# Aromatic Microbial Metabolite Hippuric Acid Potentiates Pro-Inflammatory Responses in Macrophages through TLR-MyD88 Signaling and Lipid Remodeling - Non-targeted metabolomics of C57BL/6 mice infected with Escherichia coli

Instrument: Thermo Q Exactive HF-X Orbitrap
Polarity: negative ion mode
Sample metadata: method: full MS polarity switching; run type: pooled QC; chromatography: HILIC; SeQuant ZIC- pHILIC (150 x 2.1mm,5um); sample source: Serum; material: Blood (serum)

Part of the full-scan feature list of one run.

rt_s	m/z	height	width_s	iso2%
724	350.9333	2.2e5	25	-
726	726.7958	2.2e6	92	-
726	156.9498	2.2e5	40	-
727	96.9697	1.8e6	6	-
727	174.9386	3.6e5	26	-
727	87.7312	3.1e5	261	-
727	329.0122	2.7e5	9	-
727	350.9082	2.1e5	20	-
728	121.0295	2.2e6	11	-
729	170.9970	3.9e5	260	-
732	121.0295	2.0e6	3	-
733	813.7962	2.0e5	34	-
735	121.0295	2.1e6	10	-
735	116.9285	1.4e6	21	-
736	272.8877	5.6e5	63	-
736	327.8398	3.4e5	47	-
737	219.1755	4.0e6	8	-
737	115.0764	2.1e6	15	-
737	352.8594	2.3e5	36	-
737	156.9425	2.2e5	29	-
738	87.0451	1.6e6	6	-
738	275.8821	1.4e6	62	-
738	194.9058	9.3e5	52	-
738	196.8949	4.9e5	61	-
738	174.9757	2.8e5	35	-
740	138.0196	3.5e6	15	-
740	116.9285	1.4e6	12	-
740	350.9330	2.1e5	15	-
741	73.0295	1.0e6	10	-
741	320.0083	1.0e6	11	5
741	256.8716	5.4e5	69	-
741	334.8489	3.5e5	47	-
741	276.8804	2.9e5	75	-
742	358.9067	8.8e5	155	-
742	272.9924	3.9e5	19	-
743	219.1755	3.8e6	5	-
743	87.0451	1.5e6	5	-
743	534.8710	3.4e5	87	-
743	724.8329	2.8e5	80	-
743	80.9651	2.3e5	14	-
744	138.0196	3.3e6	5	-
744	101.0608	2.1e6	11	-
747	115.0764	2.1e6	12	-
749	138.0196	3.3e6	7	-
749	80.9651	2.2e5	6	-
750	87.0451	1.6e6	7	-
752	96.9697	1.5e6	8	-
753	219.1755	3.7e6	18	-
753	549.8487	2.1e5	9	-
753	350.9331	2.1e5	27	-
754	101.0608	2.1e6	7	-
754	87.0451	1.6e6	14	-
754	73.0295	1.1e6	19	-
755	84.0091	3.6e6	38	-
755	78.9590	1.8e6	7	-
755	116.9285	1.2e6	11	-
756	101.0608	2.0e6	6	-
756	174.9523	8.5e5	29	-
756	350.9081	2.1e5	42	-
763	86.9747	2.5e6	6	-
763	115.0764	2.2e6	15	-
764	157.1233	2.6e6	16	-
767	138.0196	3.7e6	18	-
767	241.0025	3.7e5	15	-
769	96.9697	1.5e6	7	-
769	89.0244	8.4e5	21	-
770	86.9747	2.5e6	7	-
770	73.0295	1.2e6	7	-
770	131.0825	2.9e5	14	-
771	91.0221	4.1e6	19	-
772	138.0196	3.5e6	18	-
772	115.0764	2.2e6	10	-
772	101.0608	2.2e6	16	-
772	174.9754	2.6e5	19	-
773	87.0451	1.6e6	12	-
775	121.0294	2.2e6	28	-
775	116.9285	1.0e6	24	-
776	73.0295	1.1e6	6	-
776	80.9652	2.2e5	19	-
777	174.9611	8.0e5	66	-
778	288.9014	2.2e6	10	-
778	114.9330	1.4e6	11	-
780	113.9365	2.1e5	11	-
782	342.3165	2.4e5	25	-
782	196.9761	2.1e5	10	-
784	196.9386	1.4e6	114	-
784	96.9697	1.4e6	10	-
784	73.0295	1.2e6	6	-
785	91.0221	4.1e6	11	-
785	115.0764	2.2e6	9	-
785	78.9591	1.6e6	19	-
787	174.9525	8.8e5	53	-
788	254.9818	1.9e6	6	-
788	350.9079	2.2e5	12	-
790	138.0197	3.4e6	6	-
793	93.0346	4.1e6	11	-
793	91.0221	3.9e6	11	-
793	73.0295	1.1e6	6	-
794	157.1234	2.3e6	9	-
794	115.0764	2.2e6	10	-
794	96.9697	1.4e6	18	-
795	87.0451	1.7e6	17	-
797	91.0221	4.2e6	11	-
797	101.0608	2.3e6	24	-
797	89.0244	7.7e5	18	-
797	238.9868	6.5e5	9	-
798	86.9747	2.1e6	3	-
801	74.9907	2.0e5	203	-
802	138.0196	3.5e6	18	-
802	87.0451	1.7e6	10	-
802	174.9754	2.4e5	35	-
803	115.0764	2.2e6	15	-
803	174.9528	7.6e5	35	-
804	157.1233	2.3e6	14	-
805	219.1755	3.4e6	6	-
805	121.0294	2.1e6	15	-
805	809.2579	1.9e6	11	-
805	897.2400	2.0e5	11	-
806	101.0608	2.1e6	5	-
806	539.1687	6.6e5	11	-
806	810.7616	2.8e5	10	-
807	174.9525	7.6e5	16	-
808	86.9747	2.2e6	12	-
811	145.0982	2.5e6	6	-
812	93.0346	4.1e6	16	-
812	73.0295	1.2e6	10	-
813	138.0196	3.8e6	7	-
813	234.9236	2.6e6	109	-
813	101.0608	2.4e6	26	-
813	86.9747	2.1e6	7	-
813	252.9341	1.0e6	205	-
813	89.0244	7.4e5	28	-
813	294.8902	2.0e5	84	-
814	96.9697	1.4e6	18	-
814	343.0317	2.6e5	14	-
815	145.0982	2.8e6	9	-
815	343.0443	2.9e5	15	-
816	672.9919	2.0e5	11	-
818	93.0346	4.1e6	11	-
818	157.1233	2.4e6	17	-
818	80.9652	2.1e5	41	-
818	549.8482	2.0e5	28	-
819	91.0221	3.9e6	10	-
822	73.0295	1.3e6	31	-
823	86.9747	2.1e6	7	-
823	116.9285	8.5e5	16	-
824	87.0451	1.7e6	12	-
825	121.0294	1.9e6	10	-
828	86.9747	2.1e6	31	-
828	174.9754	2.6e5	27	-
830	173.1045	7.8e5	5	-
830	350.9082	2.1e5	20	-
831	93.0346	4.0e6	12	-
831	121.0295	2.0e6	8	-
831	174.9526	7.4e5	24	-
832	154.0622	4.5e5	78	-
833	196.9386	1.4e6	47	-
833	174.9611	6.3e5	25	-
833	227.9926	4.0e5	75	-
836	76.9700	2.8e5	26	-
837	138.0197	3.4e6	7	-
838	174.9522	7.0e5	38	-
842	121.0295	1.9e6	7	-
842	131.0825	1.6e6	8	-
844	89.0244	7.1e5	40	-
844	700.9977	4.8e5	17	-
845	157.1233	2.2e6	24	-
845	183.1126	1.0e6	15	-
845	525.0328	5.5e5	17	-
846	91.0221	4.2e6	24	-
846	93.0345	4.0e6	14	-
846	219.1755	3.5e6	83	-
846	138.0196	3.5e6	49	-
846	101.0607	2.3e6	24	-
846	115.0764	2.3e6	11	-
846	174.9751	2.3e5	26	-
847	143.1076	2.4e6	8	-
848	84.0091	3.3e6	17	-
849	96.9697	1.3e6	16	-
851	87.0451	1.7e6	44	2
853	115.0764	2.3e6	9	-
853	78.9591	1.6e6	40	-
856	96.9697	1.2e6	23	-
859	171.1391	9.2e5	71	-
860	129.0920	1.1e6	21	-
862	121.0294	1.9e6	12	-
862	78.9590	1.4e6	12	-
862	73.0295	1.2e6	18	-
862	96.9600	4.8e5	91	-
865	115.0764	2.2e6	9	-
865	352.8594	2.0e5	94	-
866	140.9611	8.1e5	15	-
866	256.8715	2.8e5	93	-
867	80.9651	2.2e5	32	-
868	174.9610	6.5e5	25	-
868	174.9751	2.3e5	17	-
870	121.0294	1.9e6	8	-
872	93.0346	4.1e6	14	-
872	726.7953	1.2e6	88	-
872	374.8665	9.0e5	99	-
